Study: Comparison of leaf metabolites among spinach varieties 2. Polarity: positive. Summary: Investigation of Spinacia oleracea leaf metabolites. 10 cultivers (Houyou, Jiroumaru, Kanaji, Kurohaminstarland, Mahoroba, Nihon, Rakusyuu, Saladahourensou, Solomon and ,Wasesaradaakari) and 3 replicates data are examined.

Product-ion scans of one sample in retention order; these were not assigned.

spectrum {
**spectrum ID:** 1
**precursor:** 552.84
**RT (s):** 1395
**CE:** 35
480.85=10000
495.91=5688
541.77=5635
325.52=4944
533.79=4695
520.19=4321
492.61=3704
543.59=3521
457.01=3391
396.55=3030
510.52=2949
486.45=2903
531.83=2832
324.35=2800
460.64=2720
508.12=2656
425.81=2571
538.26=2458
504.82=2390
390.35=2252
439.56=2085
542.78=2034
467.78=1985
445.37=1969
362.02=1957
401.28=1918
536.28=1899
424.71=1736
500.94=1711
451.29=1693
245.65=1615
498.63=1594
466.29=1589
481.98=1460
397.26=1442
432.19=1431
}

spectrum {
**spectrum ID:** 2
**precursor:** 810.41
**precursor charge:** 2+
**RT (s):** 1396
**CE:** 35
736.39=10000
680.09=7983
737.00=6899
788.08=2637
666.05=2280
1164.53=2275
722.70=2257
793.64=1646
1165.55=1523
1065.47=1143
680.94=1047
1221.52=982
801.66=823
994.47=772
792.91=732
1066.47=660
727.88=647
1222.57=518
308.26=422
666.85=358
538.22=355
789.05=350
1166.56=318
995.48=276
439.27=267
780.21=244
456.26=225
723.56=222
1358.71=217
290.22=201
1223.66=196
1136.64=187
421.26=183
1359.71=182
609.46=145
996.56=133
}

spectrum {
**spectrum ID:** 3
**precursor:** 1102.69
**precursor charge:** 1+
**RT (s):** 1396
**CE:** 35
665.29=10000
666.36=5991
1084.68=3931
647.33=3218
486.31=2517
485.30=2242
648.42=2133
1044.52=1841
892.36=1304
1083.59=1168
1043.39=1113
339.25=1073
607.27=862
487.34=632
745.47=623
893.51=565
891.47=547
608.40=537
971.64=476
504.39=421
970.50=419
1074.46=370
598.43=336
989.58=328
536.39=322
746.44=298
632.31=293
514.37=288
372.21=272
1073.29=269
988.45=263
834.43=260
357.14=258
391.15=256
833.60=240
637.28=239
}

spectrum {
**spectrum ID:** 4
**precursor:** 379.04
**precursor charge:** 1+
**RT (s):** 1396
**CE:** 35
311.02=10000
310.14=4177
}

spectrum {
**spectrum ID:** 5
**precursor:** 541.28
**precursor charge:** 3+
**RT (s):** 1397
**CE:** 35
736.74=10000
491.66=1605
509.86=975
737.51=862
525.98=517
680.29=472
484.26=241
498.09=224
520.14=168
482.15=159
808.54=152
456.34=149
453.96=146
404.97=143
583.15=139
1222.80=139
}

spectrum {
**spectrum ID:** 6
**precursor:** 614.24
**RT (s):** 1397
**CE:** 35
596.40=10000
555.14=6841
597.46=6133
450.44=5562
451.25=5103
457.38=4915
570.26=4829
174.01=4714
483.66=4316
558.71=4185
567.40=4006
581.45=3965
556.42=3406
527.29=3286
197.13=3267
529.30=2632
452.07=2378
308.37=2330
539.86=2299
449.42=2291
356.07=2286
398.92=2249
482.18=1971
440.29=1917
566.64=1910
533.07=1788
239.26=1776
400.43=1586
254.23=1569
547.36=1498
407.35=1482
598.31=1306
195.18=1221
357.20=1209
401.70=1208
448.46=1198
}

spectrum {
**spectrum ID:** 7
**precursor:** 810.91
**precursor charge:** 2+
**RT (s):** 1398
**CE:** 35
736.62=10000
680.07=5962
788.05=2072
1164.50=2002
722.64=1605
666.08=1322
1165.50=1315
737.56=1227
793.17=826
1221.56=825
793.93=641
727.81=609
1222.63=547
1065.44=538
801.44=423
667.08=368
680.95=361
994.56=347
1066.44=283
308.27=268
780.17=261
788.87=219
1166.69=214
728.73=183
456.24=180
611.49=179
421.38=170
671.33=161
555.23=140
439.16=140
538.38=135
1067.66=135
995.58=123
802.14=113
510.33=108
714.09=107
}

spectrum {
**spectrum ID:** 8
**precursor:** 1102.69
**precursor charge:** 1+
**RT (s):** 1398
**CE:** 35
666.41=10000
665.32=9497
1084.71=4854
647.29=3088
648.37=2908
486.31=2463
485.27=2279
1044.54=2107
892.40=1785
607.31=1261
971.50=1030
608.33=967
893.53=893
339.17=786
989.50=677
745.38=624
504.39=622
487.37=613
876.28=566
891.68=553
633.32=531
1043.32=498
536.38=464
392.24=454
1083.84=420
514.43=413
340.27=397
835.63=370
746.25=364
505.19=350
778.28=330
372.25=304
599.30=298
970.81=290
1074.57=264
779.39=263
}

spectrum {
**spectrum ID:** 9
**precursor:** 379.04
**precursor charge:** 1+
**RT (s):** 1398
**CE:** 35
311.02=10000
310.15=3945
}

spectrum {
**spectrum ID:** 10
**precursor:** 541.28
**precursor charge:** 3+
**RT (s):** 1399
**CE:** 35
736.84=10000
491.58=1677
737.48=1331
509.98=1252
525.98=904
680.34=726
497.96=429
728.39=213
583.16=185
626.42=177
484.32=143
456.26=139
482.24=127
474.78=124
627.42=103
}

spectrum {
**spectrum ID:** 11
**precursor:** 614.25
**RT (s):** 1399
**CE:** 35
596.49=10000
399.21=3635
567.30=3000
525.42=2793
595.57=2732
367.20=1982
452.28=1964
588.38=1699
581.30=1599
604.92=1567
450.29=1531
400.54=1471
570.39=1337
540.98=1315
498.97=1266
590.88=1212
456.14=1176
449.03=998
451.24=939
414.73=887
539.80=881
557.28=865
582.87=842
539.11=773
548.90=742
517.41=740
440.52=685
427.93=684
520.24=652
556.61=638
597.43=627
365.98=578
439.27=571
349.93=533
485.38=521
217.37=478
}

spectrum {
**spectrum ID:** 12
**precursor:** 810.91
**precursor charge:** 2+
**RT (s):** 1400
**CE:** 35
736.61=10000
680.06=5479
1164.60=2100
722.63=1697
666.08=1500
787.92=1393
793.36=983
788.57=981
737.46=955
1165.61=800
1221.62=795
1065.49=603
681.02=556
994.56=552
727.61=436
1066.52=388
801.76=347
1222.63=335
666.93=253
1136.46=233
1166.58=216
456.32=201
439.33=187
723.57=173
671.96=164
308.05=152
538.35=148
626.26=144
728.65=143
713.90=141
995.61=127
1358.80=126
780.53=122
1067.53=116
1038.57=115
555.39=111
}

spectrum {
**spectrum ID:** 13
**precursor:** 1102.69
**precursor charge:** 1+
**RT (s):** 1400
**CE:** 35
665.31=10000
666.41=5020
647.33=2908
1084.56=2411
1083.60=2051
485.27=2023
648.33=1747
486.28=1506
892.35=1454
1044.40=1448
1043.45=1293
607.32=1110
891.39=961
339.25=641
504.36=514
893.42=490
971.42=482
608.23=428
487.33=380
514.22=375
989.58=355
598.57=339
1073.55=334
988.57=321
1074.60=293
730.49=289
391.34=275
834.31=264
874.63=264
372.34=250
637.25=247
745.39=241
970.54=225
746.39=192
859.53=190
632.27=183
}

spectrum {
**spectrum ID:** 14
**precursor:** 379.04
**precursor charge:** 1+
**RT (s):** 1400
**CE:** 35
311.00=10000
310.05=2949
}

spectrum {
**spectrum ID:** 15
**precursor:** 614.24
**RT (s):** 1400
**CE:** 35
567.31=10000
570.35=8818
596.53=6714
591.08=6631
530.94=5732
399.31=5581
452.46=4600
539.67=4551
511.64=3875
571.97=3538
440.25=3401
400.43=2939
366.24=2490
583.64=2330
451.61=1895
449.44=1833
581.27=1785
517.30=1743
402.09=1710
568.32=1698
550.91=1566
450.57=1447
487.47=1344
172.23=1329
531.70=1301
582.49=1295
370.40=1167
479.46=1060
394.24=1021
547.45=1015
527.50=968
384.56=944
415.23=903
375.33=765
413.08=722
600.53=671
}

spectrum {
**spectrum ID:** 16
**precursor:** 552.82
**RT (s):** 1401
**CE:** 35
533.89=10000
481.55=8135
529.52=7378
425.74=6479
538.46=6318
451.40=6245
474.17=6021
541.69=5068
457.00=3972
535.91=3726
381.07=3501
250.79=3325
508.26=3130
431.99=3059
478.91=3037
455.33=2761
468.02=2761
543.45=2544
325.45=2415
527.36=2371
377.00=2349
460.01=2316
509.21=2229
494.64=2023
460.99=2012
480.10=2004
453.32=1963
324.16=1865
468.63=1835
297.45=1829
413.55=1755
466.53=1752
408.43=1696
409.32=1682
535.02=1577
496.57=1571
}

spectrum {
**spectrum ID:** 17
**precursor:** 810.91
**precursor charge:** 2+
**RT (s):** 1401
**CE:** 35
736.37=10000
680.13=8726
737.04=6509
788.11=2927
1164.58=2646
722.67=1818
666.13=1554
727.65=1292
793.22=1224
1165.64=1204
1221.56=1069
1065.48=1014
801.80=797
1066.54=767
1222.49=675
994.46=605
794.18=571
789.04=511
308.23=451
1358.71=360
421.38=315
1166.63=297
780.11=279
666.99=270
723.55=262
439.27=245
456.15=245
995.46=239
538.40=209
1359.70=184
1037.95=153
671.64=150
681.28=150
555.30=145
1223.50=140
728.59=139
}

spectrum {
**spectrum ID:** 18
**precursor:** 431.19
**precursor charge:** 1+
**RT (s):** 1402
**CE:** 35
413.18=10000
359.22=3650
376.99=3364
395.00=3081
269.00=2976
341.22=2006
333.24=1477
233.15=1337
313.39=1160
414.64=1152
315.36=1062
227.17=1034
293.21=992
317.00=958
267.29=906
197.18=854
335.13=822
403.29=800
215.17=703
305.31=698
347.04=685
387.44=676
308.86=651
246.56=643
353.07=618
370.24=608
137.16=543
279.22=523
199.43=508
243.22=481
309.82=459
408.41=458
183.38=426
263.06=417
416.84=395
295.22=385
}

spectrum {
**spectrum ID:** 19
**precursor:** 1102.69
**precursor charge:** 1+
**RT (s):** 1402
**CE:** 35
665.34=10000
666.41=7061
1084.67=3394
648.34=3208
647.32=3076
485.31=2474
1044.43=2173
1083.64=1831
486.36=1675
1043.37=1054
892.49=938
339.32=874
607.31=851
598.39=674
971.52=650
893.52=627
391.31=612
608.45=557
1074.49=544
632.26=528
891.32=477
504.16=382
746.37=368
505.20=357
970.81=350
392.44=320
860.39=312
874.45=306
487.38=289
989.47=256
536.41=252
633.33=231
620.38=228
835.40=227
834.35=227
876.42=221
}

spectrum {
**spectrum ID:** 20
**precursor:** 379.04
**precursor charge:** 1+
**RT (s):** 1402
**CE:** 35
311.04=10000
310.12=4045
}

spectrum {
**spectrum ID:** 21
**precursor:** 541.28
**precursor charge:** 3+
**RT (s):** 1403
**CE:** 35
736.77=10000
491.54=1791
509.97=1241
737.43=1214
680.28=809
525.83=585
497.88=437
482.25=208
627.34=188
453.96=123
405.32=120
808.40=120
474.65=118
483.91=116
611.76=102
583.28=102
}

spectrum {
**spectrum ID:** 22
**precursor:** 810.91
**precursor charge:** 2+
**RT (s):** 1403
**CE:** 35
736.60=10000
679.85=3088
680.52=2390
1164.60=1552
788.13=1510
722.58=1161
665.88=986
793.29=957
737.45=888
1165.58=816
666.57=798
1221.58=629
1065.42=591
1222.58=515
801.69=508
994.40=453
727.64=437
1066.44=335
308.15=327
794.25=287
723.46=219
1358.67=206
728.52=186
995.43=170
681.65=163
671.39=154
421.21=136
1166.51=126
439.22=125
626.43=124
1037.51=120
456.31=119
538.24=119
1136.64=117
555.42=115
509.41=105
}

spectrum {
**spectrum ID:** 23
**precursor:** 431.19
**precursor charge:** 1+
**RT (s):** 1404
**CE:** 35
413.13=10000
395.29=3926
377.19=2090
359.15=1945
387.36=1622
269.21=1465
424.76=1277
333.62=1265
251.14=1256
414.11=1063
209.23=967
340.73=959
297.32=889
279.07=864
324.14=740
403.14=724
408.86=717
331.19=699
201.04=614
317.13=612
164.17=511
218.37=423
289.39=411
148.01=402
305.45=392
309.11=384
334.93=381
353.07=379
343.01=333
299.41=275
236.25=260
261.10=243
313.45=213
163.17=189
281.38=186
183.14=177
}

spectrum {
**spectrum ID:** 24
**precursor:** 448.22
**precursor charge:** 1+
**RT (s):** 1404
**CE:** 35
268.90=10000
251.06=8618
430.20=3062
195.22=2876
431.14=1643
438.80=1378
233.25=1345
173.19=1186
385.07=1163
388.31=1094
377.10=972
291.36=814
167.27=745
320.04=721
143.33=681
403.49=664
357.80=610
402.18=586
222.43=583
424.32=556
413.22=522
232.54=390
345.36=380
213.34=318
205.30=306
236.40=295
427.63=280
208.78=163
226.82=132
}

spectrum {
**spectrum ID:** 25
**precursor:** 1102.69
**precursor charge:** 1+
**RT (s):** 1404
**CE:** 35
666.28=10000
665.32=9751
1084.56=4773
647.27=3191
648.37=3118
1044.43=2539
486.24=2388
485.24=2009
892.50=1569
607.28=1543
608.35=986
339.24=961
1043.47=675
1083.55=656
893.47=635
989.46=587
971.38=581
487.30=521
891.57=463
835.61=406
514.30=394
537.31=308
599.32=300
860.32=291
598.42=287
505.25=267
504.27=266
746.38=266
745.47=264
515.39=258
372.26=257
637.34=256
778.46=237
834.79=228
632.00=219
373.30=218
}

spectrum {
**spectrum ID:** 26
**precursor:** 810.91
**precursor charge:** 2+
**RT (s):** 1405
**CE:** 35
736.36=10000
680.05=7622
737.01=6890
1164.55=2435
788.04=2240
666.05=1989
1165.53=1010
723.20=964
793.64=928
722.46=911
1221.52=903
1065.56=836
801.69=684
680.95=635
1222.63=601
727.71=580
789.07=502
792.81=492
1066.60=488
1166.55=421
994.49=396
995.46=381
456.24=312
438.91=274
666.92=259
626.24=230
1358.47=222
308.24=220
671.01=207
1137.64=202
728.71=201
538.38=193
609.35=192
738.17=181
1223.71=171
421.21=140
}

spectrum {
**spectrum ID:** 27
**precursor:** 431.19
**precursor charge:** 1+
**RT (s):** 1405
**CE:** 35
413.19=10000
359.18=2356
395.20=1550
314.92=843
333.35=817
291.27=799
341.24=646
138.50=551
313.06=547
280.94=529
233.21=524
269.14=522
251.13=519
347.21=509
267.07=451
275.13=376
301.11=322
317.19=296
305.23=282
403.46=239
189.07=231
279.27=221
399.15=214
387.39=214
261.40=206
173.02=205
404.54=197
422.49=181
401.56=155
198.94=155
219.08=140
188.45=140
237.34=132
205.01=124
224.95=115
}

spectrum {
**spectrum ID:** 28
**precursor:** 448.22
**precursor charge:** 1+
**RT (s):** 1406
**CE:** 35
251.08=10000
430.82=6333
269.04=4131
233.05=2346
268.33=1461
420.17=1046
439.38=969
413.08=752
412.43=688
214.81=622
273.48=603
311.31=563
260.32=498
323.34=496
173.27=423
418.31=390
195.23=322
209.15=304
379.74=195
295.09=190
388.41=187
143.16=181
207.21=156
149.34=145
316.32=138
367.45=135
292.37=134
199.18=123
137.92=115
161.15=108
204.19=106
163.16=101
}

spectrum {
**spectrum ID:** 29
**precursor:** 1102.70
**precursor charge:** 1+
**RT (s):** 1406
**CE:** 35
665.37=10000
666.35=9756
1084.74=4043
647.40=3076
648.26=3030
485.37=2517
1044.62=2200
1083.79=2067
486.32=1589
892.43=1301
607.32=1079
1043.76=996
339.29=767
608.37=648
893.44=608
971.43=500
989.20=498
632.33=495
504.33=405
391.36=390
891.55=385
505.26=382
487.37=349
875.42=341
746.24=323
835.29=310
747.19=301
536.42=297
617.49=267
834.39=248
874.56=247
778.37=244
537.44=233
357.24=222
535.61=211
620.39=211
}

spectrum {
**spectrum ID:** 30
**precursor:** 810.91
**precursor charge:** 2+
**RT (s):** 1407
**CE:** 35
736.35=10000
737.02=8252
679.86=4521
680.65=3997
788.15=3242
1164.53=3008
666.08=2498
722.70=2412
1165.61=1716
1065.53=1252
793.59=1097
1221.61=1010
801.66=739
1222.60=703
994.59=674
792.89=595
728.26=550
1066.59=511
789.16=465
308.21=443
456.33=399
1358.65=386
1166.56=312
538.51=308
995.48=286
727.56=272
439.24=264
671.22=262
657.67=235
609.41=227
780.38=199
764.32=188
1037.56=184
626.41=184
1223.57=179
555.35=175
}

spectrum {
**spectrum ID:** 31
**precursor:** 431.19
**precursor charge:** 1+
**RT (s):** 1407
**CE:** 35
413.00=10000
395.07=2040
359.31=1681
376.97=1622
233.26=1252
315.24=1216
415.87=1202
209.23=1113
207.26=988
297.22=981
305.05=944
404.32=878
387.26=850
309.32=841
268.82=776
322.68=746
199.15=687
368.96=682
217.21=632
274.91=628
261.45=621
129.97=576
227.16=551
370.32=530
340.96=506
251.23=448
414.39=438
219.22=392
179.08=363
352.35=348
335.23=324
295.11=297
280.33=294
281.18=278
291.08=254
343.03=239
}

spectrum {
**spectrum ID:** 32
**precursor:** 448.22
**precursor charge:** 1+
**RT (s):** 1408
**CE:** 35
251.01=10000
430.23=4641
269.10=3911
233.18=3899
412.68=2406
268.45=2377
194.98=1252
163.16=1127
431.04=924
191.09=632
281.53=482
282.30=477
205.38=445
373.38=424
377.38=423
215.19=373
143.04=343
399.19=331
402.92=323
236.14=321
379.90=304
309.30=298
243.97=279
416.30=278
413.49=258
386.36=254
318.05=253
145.30=234
237.25=198
433.82=168
172.44=158
433.19=158
171.62=134
130.02=126
173.06=120
382.58=115
}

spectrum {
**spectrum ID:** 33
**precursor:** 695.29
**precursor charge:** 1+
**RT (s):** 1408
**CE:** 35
597.48=10000
677.42=6304
663.35=1840
626.87=1445
596.63=1394
429.17=1110
676.30=865
512.34=748
651.20=743
659.23=679
478.14=590
339.60=473
523.41=467
271.42=462
209.40=400
494.44=314
345.25=307
329.51=300
402.73=300
581.33=284
667.52=266
313.47=254
414.48=240
615.32=240
635.72=224
319.98=223
630.73=223
578.52=197
279.21=194
609.45=186
519.23=171
411.26=154
397.37=125
538.13=125
526.34=110
}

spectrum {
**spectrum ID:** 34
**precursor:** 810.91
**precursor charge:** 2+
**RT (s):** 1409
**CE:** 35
736.59=10000
680.07=4785
1164.46=1709
722.70=1532
788.17=1521
737.43=1334
1165.63=938
665.84=919
1065.51=729
680.89=709
666.57=656
793.09=547
1221.58=474
801.57=395
1222.60=353
793.90=330
788.94=326
994.45=317
456.30=272
1066.55=240
723.66=228
727.64=204
1166.55=203
728.42=200
308.24=188
671.22=187
1358.81=171
995.49=157
681.63=147
538.10=135
923.68=132
1223.45=131
439.15=125
421.32=115
671.96=113
657.77=109
}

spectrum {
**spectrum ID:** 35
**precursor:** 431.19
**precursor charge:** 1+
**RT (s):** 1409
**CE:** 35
413.39=10000
395.21=9907
376.93=9302
359.29=5825
251.19=5679
233.18=4268
386.88=4207
329.10=3594
317.21=3210
341.12=3076
267.29=2971
269.09=2622
398.33=2151
334.98=2089
414.29=2087
357.39=2009
385.20=1927
366.22=1774
187.30=1737
346.82=1537
280.43=1464
243.31=1445
412.11=1365
302.73=1329
207.16=1187
389.45=1044
245.25=949
346.19=713
173.23=712
291.14=620
164.36=607
298.44=569
163.06=393
274.12=378
}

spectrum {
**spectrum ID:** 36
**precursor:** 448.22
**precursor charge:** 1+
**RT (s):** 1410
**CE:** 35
250.97=10000
430.91=3435
268.95=3298
430.15=2408
413.02=2341
233.20=1606
195.22=996
420.19=931
374.35=656
438.82=648
415.98=642
163.34=607
323.30=448
367.01=381
301.32=378
173.08=378
199.77=306
186.95=305
404.35=297
405.62=296
390.27=288
136.97=261
216.14=249
366.06=246
271.12=236
205.45=213
357.33=196
246.26=185
267.69=179
296.14=178
418.03=177
215.40=173
225.85=160
322.39=143
273.49=128
386.32=119
}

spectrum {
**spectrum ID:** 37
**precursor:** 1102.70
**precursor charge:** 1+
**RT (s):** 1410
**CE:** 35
666.31=10000
665.27=8081
1084.70=4871
648.35=2437
647.32=2388
1044.54=2245
485.36=2120
486.37=1812
892.43=1273
893.47=942
607.25=908
1083.51=867
971.57=818
1043.64=764
608.49=584
891.37=496
505.23=489
989.50=435
487.36=424
514.28=403
339.28=390
1074.57=384
504.24=383
357.32=379
746.38=375
874.59=359
988.37=326
391.40=294
620.44=293
537.24=286
970.52=284
598.34=266
536.12=232
835.37=199
515.45=190
632.58=178
}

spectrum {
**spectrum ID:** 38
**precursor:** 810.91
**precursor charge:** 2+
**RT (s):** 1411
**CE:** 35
736.56=10000
680.12=4736
1164.53=1805
666.13=1556
788.49=1396
722.62=1138
1065.54=892
737.47=818
1165.56=756
680.90=729
787.82=713
793.29=707
994.34=445
794.10=423
1221.58=417
1222.61=403
801.82=361
727.55=302
1066.52=300
723.65=278
421.44=249
728.17=241
995.41=233
308.22=226
456.30=195
626.40=193
1166.62=187
1223.56=157
671.22=148
1067.67=145
728.86=143
1358.83=137
538.37=127
609.29=124
780.43=124
779.49=106
}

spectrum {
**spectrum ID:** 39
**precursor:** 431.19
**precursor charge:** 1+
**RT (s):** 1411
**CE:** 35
413.24=10000
415.07=7202
250.56=4561
395.19=4065
338.52=3530
289.44=2529
377.57=2407
376.94=2067
297.06=1840
404.05=1777
271.47=1732
269.26=1704
183.15=1497
189.21=1497
384.98=1326
361.35=984
341.16=978
372.33=858
387.47=768
422.20=755
251.22=746
244.33=716
231.35=378
}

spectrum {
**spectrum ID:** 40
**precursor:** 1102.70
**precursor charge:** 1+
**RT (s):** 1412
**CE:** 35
665.24=10000
666.27=9312
1084.64=3914
647.33=3169
648.30=2869
485.30=2416
1044.60=2416
486.20=2274
1083.75=1884
892.40=1472
608.38=1270
1043.52=780
607.28=742
989.59=734
971.57=666
891.36=662
893.48=626
339.28=577
633.33=564
487.20=551
1074.35=478
745.69=419
988.57=419
746.42=365
637.29=360
834.36=355
340.32=354
875.91=349
835.32=321
970.51=320
599.51=316
874.77=289
505.18=289
537.30=285
504.14=271
536.34=263
}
